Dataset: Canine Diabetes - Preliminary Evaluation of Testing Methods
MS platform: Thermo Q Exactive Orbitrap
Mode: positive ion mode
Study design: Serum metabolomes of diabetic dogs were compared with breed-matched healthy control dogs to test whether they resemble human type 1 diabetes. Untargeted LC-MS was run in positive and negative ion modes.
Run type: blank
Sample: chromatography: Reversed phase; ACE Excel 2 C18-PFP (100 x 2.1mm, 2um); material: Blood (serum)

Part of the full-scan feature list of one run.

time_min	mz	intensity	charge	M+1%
0.75	99.044	4.8e5	1	7
0.75	87.044	4.2e5	-	-
0.75	121.072	3.7e5	-	-
0.75	100.039	2.5e5	-	-
0.75	102.055	2.4e5	-	-
0.75	100.076	1.5e5	-	-
0.75	115.050	1.2e5	-	-
0.75	141.127	1.2e5	-	-
0.75	141.054	1.1e5	-	-
0.75	112.039	1.1e5	-	-
0.75	194.118	9.9e4	1	15
0.76	127.075	4.5e5	-	-
0.76	111.080	3.0e5	-	-
0.76	125.060	2.3e5	-	-
0.76	103.039	2.0e5	-	-
0.76	153.091	1.6e5	1	9
0.76	113.023	1.4e5	-	-
0.76	99.080	1.4e5	-	-
0.76	141.091	3.6e5	1	9
0.76	125.096	3.4e5	-	-
0.76	143.070	2.8e5	1	6
0.76	113.096	2.0e5	-	-
0.76	148.060	1.2e5	-	-
0.77	129.091	6.5e5	1	8
0.77	157.122	3.7e5	1	10
0.77	102.091	3.4e5	1	7
0.77	157.086	2.3e5	-	-
0.77	139.112	2.2e5	-	-
0.77	85.065	1.7e5	-	-
0.77	88.039	1.6e5	-	-
0.77	185.153	1.4e5	1	12
0.77	123.117	1.1e5	-	-
0.77	130.086	1.1e5	-	-
0.77	112.076	9.2e4	-	-
0.77	109.101	1.9e5	-	-
0.77	97.065	1.3e5	-	-
0.77	148.096	1.1e5	-	-
0.78	155.106	2.1e5	-	-
0.78	176.102	1.9e5	-	-
0.78	95.085	1.0e5	-	-
0.78	83.049	9.1e4	-	-
0.78	160.928	1.7e5	-	-
0.78	134.081	1.5e5	-	-
0.79	113.035	1.6e5	-	-
0.79	132.889	1.3e5	-	-
0.79	173.916	1.3e5	-	-
0.79	183.944	1.2e5	-	-
0.79	90.091	1.1e5	-	-
0.79	150.900	1.1e5	-	-
0.79	142.918	1.9e5	-	-
0.79	168.960	1.2e5	-	-
0.79	145.944	1.1e5	-	-
0.80	134.117	2.7e5	-	-
0.80	151.937	2.2e5	-	-
0.80	104.070	1.7e5	-	-
0.80	170.957	9.2e4	-	-
0.80	131.930	4.7e5	-	-
0.80	174.953	2.6e5	-	-
0.80	133.926	1.5e5	-	-
0.80	159.051	1.4e5	-	-
0.80	144.065	1.2e5	-	-
0.80	166.943	1.1e5	-	-
0.81	126.924	1.6e5	-	-
0.81	113.032	1.0e5	-	-
0.81	88.076	4.9e5	1	5
0.82	289.937	9.3e4	-	-
0.82	115.086	3.7e5	-	-
0.83	82.026	2.4e5	-	-
0.83	111.055	1.7e5	-	-
0.83	129.066	1.3e5	-	-
0.83	108.914	1.3e5	-	-
0.83	129.102	3.1e5	-	-
0.83	169.122	1.2e5	-	-
0.86	127.039	4.3e5	-	-
0.86	162.007	3.8e5	-	-
0.86	200.044	3.4e5	2	13
0.86	85.028	3.3e5	-	-
0.86	108.536	2.2e5	-	-
0.86	145.049	1.9e5	-	-
0.86	223.988	1.9e5	-	-
0.86	219.538	1.1e5	-	-
0.86	427.075	1.1e5	-	-
0.86	365.104	7.0e5	1	14
0.86	360.149	5.0e5	1	13
0.86	211.552	3.6e5	2	15
0.86	191.038	1.4e5	-	-
0.87	112.062	4.9e5	-	-
0.88	166.107	3.3e5	-	-
0.88	142.962	1.3e5	-	-
0.88	90.977	2.0e5	-	-
0.88	176.971	2.7e5	-	-
0.88	177.979	1.9e5	-	-
0.88	185.023	1.5e5	-	-
0.88	104.034	1.3e5	-	-
0.88	199.169	1.0e5	-	-
0.88	172.977	1.0e5	-	-
0.89	106.086	2.6e5	-	-
0.89	160.133	9.9e4	-	-
0.89	136.092	2.8e5	-	-
0.89	157.077	2.3e5	-	-
0.89	132.077	2.0e5	-	-
0.89	142.961	1.2e5	-	-
0.90	153.956	1.4e5	-	-
0.90	152.947	1.1e5	-	-
0.91	117.085	4.0e5	-	-
0.93	162.112	2.3e5	-	-
0.93	133.072	1.7e5	-	-
0.94	142.961	1.2e5	-	-
0.94	155.054	3.9e5	-	-
0.94	200.995	2.5e5	-	-
0.95	132.088	1.9e5	-	-
0.99	171.185	1.1e5	-	-
0.99	203.052	1.1e5	-	-
1.01	141.978	1.0e5	-	-
1.01	144.102	1.2e5	-	-
1.02	127.075	3.7e5	-	-
1.02	126.027	1.1e5	-	-
1.02	163.940	9.6e4	-	-
1.03	135.945	3.0e5	-	-
1.04	173.164	4.3e5	1	10
1.04	145.954	9.8e4	-	-
1.06	80.049	1.6e5	-	-
1.07	185.064	9.9e4	-	-
1.12	74.096	6.3e5	1	5
1.14	97.534	1.0e5	-	-
1.15	142.962	1.2e5	-	-
1.18	121.096	1.0e5	-	-
1.19	163.965	9.7e4	-	-
1.19	160.972	1.2e5	-	-
1.19	94.515	9.3e4	-	-
1.20	174.991	4.7e5	1	6
1.20	103.520	4.5e5	-	-
1.20	193.001	2.1e5	-	-
1.20	135.003	1.2e5	-	-
1.20	170.012	1.1e5	-	-
1.20	188.022	1.1e5	-	-
1.20	106.023	2.2e5	-	-
1.22	139.963	3.8e5	-	-
1.22	142.961	1.3e5	-	-
1.23	186.980	2.8e5	-	-
1.24	98.512	4.5e5	-	-
1.25	143.039	1.1e5	-	-
1.26	142.962	1.3e5	-	-
1.27	111.039	2.4e5	-	-
1.28	157.974	2.6e5	-	-
1.28	151.035	1.8e5	-	-
1.28	120.024	4.4e5	-	-
1.28	145.035	2.1e5	-	-
1.29	162.997	2.3e5	-	-
1.29	99.512	9.8e4	-	-
1.29	82.537	2.0e5	-	-
1.29	102.535	1.8e5	-	-
1.29	122.547	9.1e4	-	-
1.30	148.018	2.0e5	-	-
1.31	76.039	1.2e5	-	-
1.36	142.961	1.1e5	-	-
1.38	119.001	9.3e4	-	-
1.42	140.961	1.0e5	-	-
1.44	124.097	1.1e5	-	-
1.45	107.070	1.2e5	-	-
1.52	142.962	1.3e5	-	-
1.52	130.098	1.1e5	-	-
1.54	142.961	1.1e5	-	-
1.57	146.092	9.3e4	-	-
1.57	142.962	1.2e5	-	-
1.63	115.046	1.5e5	-	-
1.63	106.041	1.4e5	-	-
1.63	175.027	1.0e5	-	-
1.63	103.539	9.3e4	-	-
1.63	142.962	1.2e5	-	-
1.64	129.055	4.5e5	1	7
1.64	197.012	1.3e5	-	-
1.64	115.039	6.0e5	1	6
1.68	125.032	2.7e5	-	-
1.71	89.071	1.0e5	-	-
1.73	142.962	1.3e5	-	-
1.74	110.009	1.4e5	-	-
1.75	115.520	1.4e5	-	-
1.76	155.031	9.6e4	-	-
1.77	134.534	2.2e5	-	-
1.77	152.031	1.4e5	-	-
1.81	169.047	1.1e5	-	-
1.81	122.528	9.1e4	-	-
1.82	110.060	1.0e5	-	-
1.85	278.027	1.4e5	-	-
1.85	298.978	1.4e5	-	-
1.86	210.060	1.4e5	-	-
1.86	145.022	6.6e5	-	-
1.86	283.006	5.6e5	-	-
1.86	215.077	1.6e5	-	-
1.86	435.048	1.3e5	-	-
1.86	269.017	1.3e5	-	-
1.86	215.016	1.0e5	-	-
1.86	139.517	5.1e5	-	-
1.86	125.018	2.9e5	-	-
1.86	255.011	2.5e5	-	-
1.86	133.032	1.3e5	-	-
1.86	244.112	1.2e5	-	-
1.87	293.999	4.5e5	1	5
1.87	116.024	1.9e5	-	-
1.87	243.018	1.8e5	-	-
1.87	149.025	1.1e5	-	-
1.87	129.018	1.1e5	-	-
1.87	169.036	3.0e5	-	-
1.87	247.998	1.5e5	-	-
1.88	270.984	1.1e5	-	-
1.95	159.027	1.1e5	-	-
1.96	137.046	1.1e5	-	-
1.97	152.070	6.8e5	1	9
2.04	116.053	1.8e5	-	-
2.08	117.055	3.3e5	1	6
2.12	142.962	1.2e5	-	-
2.14	161.969	2.1e5	-	-
2.15	142.961	1.2e5	-	-
2.16	141.978	1.1e5	-	-
2.20	142.962	1.1e5	-	-
2.23	224.110	1.7e5	1	18
2.25	119.524	2.4e5	-	-
2.25	122.027	2.3e5	-	-
2.25	110.519	1.9e5	-	-
2.25	101.023	1.3e5	-	-
2.25	131.033	1.1e5	-	-
2.27	84.081	2.3e5	1	9
2.32	111.044	2.2e5	-	-
2.32	142.961	1.1e5	-	-
2.39	104.523	1.7e5	-	-
2.39	93.015	1.4e5	-	-
2.50	140.152	1.7e5	-	-
2.50	100.931	1.1e5	-	-
2.50	142.962	1.2e5	1	16
2.52	160.103	1.7e5	-	-
2.53	139.119	1.5e5	-	-
2.53	140.126	1.8e5	-	-
2.62	142.961	1.0e5	-	-
2.65	142.961	1.1e5	-	-
2.66	142.122	9.7e4	-	-
2.72	142.962	1.1e5	1	12
2.84	121.040	5.1e5	1	6
2.84	161.032	1.2e5	-	-
2.88	142.962	1.1e5	-	-
2.91	158.154	1.5e5	-	-
3.00	142.962	1.0e5	-	-
3.05	240.105	1.5e5	1	16
3.07	142.962	1.1e5	-	-
3.09	142.962	1.0e5	-	-
3.15	131.070	2.3e5	1	7
3.16	153.052	4.9e5	1	7
3.16	142.962	1.1e5	-	-
3.34	106.992	2.3e5	-	-
3.35	210.083	1.4e5	-	-
3.35	165.054	1.0e5	-	-
3.36	142.096	4.8e5	-	-
3.36	187.097	1.7e5	-	-
3.45	88.525	1.4e5	-	-
3.47	97.008	1.8e5	-	-
3.50	142.962	1.1e5	1	18
3.63	147.065	1.0e5	-	-
3.64	129.054	1.5e5	-	-
3.65	169.047	1.1e5	-	-
3.65	142.961	1.0e5	-	-
3.69	164.948	2.4e5	-	-
3.72	129.979	1.1e5	-	-
3.76	98.984	3.3e5	-	-
3.77	142.962	9.9e4	-	-
3.78	224.110	2.0e5	-	-
3.87	240.105	1.8e5	1	16
3.87	142.962	1.0e5	1	18
3.93	134.958	9.1e4	-	-
4.00	139.086	1.1e5	-	-
4.05	187.964	1.2e5	-	-
4.08	129.054	1.3e5	-	-
4.16	129.054	1.2e5	-	-
4.19	129.054	1.2e5	-	-
4.21	173.078	4.1e5	-	-
4.21	151.096	1.5e5	-	-
4.21	142.962	1.1e5	-	-
4.27	129.054	1.2e5	-	-
4.33	129.054	1.2e5	-	-
4.42	142.962	9.8e4	-	-
4.43	129.054	1.3e5	-	-
4.48	116.966	6.2e5	-	-
4.48	152.997	2.5e5	-	-
4.50	142.962	9.7e4	-	-
4.55	142.962	1.0e5	-	-
4.55	129.054	1.1e5	-	-
4.58	129.054	1.1e5	-	-
4.61	129.054	1.2e5	-	-
4.65	142.962	1.0e5	-	-
4.68	129.054	1.0e5	-	-
4.71	129.054	1.1e5	-	-
4.71	142.962	1.0e5	-	-
4.77	129.054	1.1e5	-	-
4.77	125.002	2.9e5	-	-
4.81	129.054	1.1e5	-	-
4.82	100.112	1.4e5	-	-
4.84	134.987	2.6e5	-	-
4.84	129.054	1.0e5	-	-
4.86	164.970	1.0e5	-	-
4.89	129.054	1.1e5	-	-
4.90	129.054	1.1e5	-	-
4.93	132.998	9.9e4	-	-
4.94	99.003	3.8e5	-	-
4.94	126.990	1.5e5	-	-
4.95	129.054	1.2e5	-	-
4.97	144.961	1.6e5	-	-
4.97	114.971	9.5e4	-	-
4.99	129.054	1.1e5	-	-
5.02	129.054	1.1e5	-	-
5.04	142.962	9.7e4	-	-
5.05	166.986	3.8e5	-	-
5.05	138.991	1.1e5	-	-
5.07	126.998	4.6e5	-	-
5.07	176.980	1.4e5	-	-
5.09	129.054	1.1e5	-	-
5.11	129.054	1.0e5	-	-
5.12	200.972	1.3e5	-	-
5.15	129.054	1.1e5	-	-
5.21	129.054	9.7e4	-	-
5.23	86.993	1.1e5	-	-
5.23	129.054	1.1e5	-	-
5.25	190.002	1.1e5	-	-
5.29	129.054	1.1e5	-	-
5.31	83.022	4.6e5	-	-
5.31	129.053	1.1e5	-	-
5.36	146.937	1.1e5	-	-
5.37	105.003	3.0e5	-	-
5.41	144.992	1.7e5	-	-
5.47	129.054	1.0e5	-	-
5.48	79.519	1.7e5	-	-
5.50	142.962	1.0e5	-	-
5.51	81.014	9.6e4	-	-
5.53	126.027	1.0e5	-	-
5.57	156.042	1.2e5	-	-
5.58	142.962	9.4e4	-	-
5.60	152.070	4.4e5	1	9
5.61	128.019	5.1e5	-	-
5.63	187.986	1.1e5	-	-
5.68	142.962	9.3e4	-	-
5.70	137.987	1.1e5	-	-
5.76	150.014	6.4e5	-	-
5.77	167.977	1.4e5	-	-
5.77	122.019	5.5e5	-	-
5.78	129.053	1.1e5	-	-
5.78	176.013	1.2e5	-	-
5.83	122.547	1.7e5	-	-
5.84	90.055	3.5e5	-	-
5.87	134.045	1.2e5	-	-
5.87	205.216	1.2e5	2	35
5.87	129.055	9.5e4	-	-
5.87	227.188	1.3e5	-	-
5.87	141.649	1.3e5	-	-
5.87	101.528	1.9e5	-	-
5.87	256.274	1.8e5	1	24
5.88	140.143	4.3e5	1	9
5.88	128.641	3.1e5	-	-
5.88	85.088	1.9e5	-	-
5.88	120.128	1.5e5	-	-
5.89	158.173	9.6e4	-	-
5.89	211.002	9.6e4	-	-
5.90	97.991	2.2e5	-	-
5.91	129.054	9.2e4	-	-
5.93	195.968	9.5e4	-	-
5.94	130.008	3.3e5	-	-
5.99	119.001	1.5e5	-	-
5.99	202.180	4.7e5	1	13
6.00	158.003	6.2e5	-	-
6.07	90.055	3.8e5	-	-
6.07	124.076	1.1e5	-	-
6.09	157.083	6.0e5	1	7
6.09	131.974	1.6e5	-	-
6.11	180.989	2.2e5	-	-
6.11	183.988	1.9e5	-	-
6.13	89.507	4.6e5	-	-
6.14	82.537	6.3e5	-	-
6.14	77.999	1.6e5	-	-
6.18	129.066	9.5e4	-	-
6.18	183.062	1.2e5	-	-
6.18	90.549	1.0e5	-	-
6.19	125.060	1.7e5	-	-
6.20	143.118	1.4e5	-	-
6.20	199.996	1.1e5	-	-
6.23	138.091	1.8e5	-	-
6.23	100.033	4.8e5	-	-
6.23	83.536	1.1e5	-	-
6.24	131.081	2.3e5	-	-
6.24	173.103	9.8e4	-	-
6.24	125.097	2.1e5	-	-
6.25	120.081	3.0e5	1	9
6.25	155.080	1.8e5	-	-
6.25	109.074	1.7e5	-	-
6.25	118.122	4.8e5	-	-
6.25	137.069	1.2e5	-	-
6.25	256.058	1.2e5	-	-
6.26	162.998	5.0e5	-	-
6.26	132.003	2.9e5	-	-
6.27	90.549	9.4e4	-	-
6.32	108.081	3.3e5	1	8
6.35	90.503	1.0e5	-	-
6.35	88.076	2.1e5	-	-
6.40	186.956	2.8e5	-	-
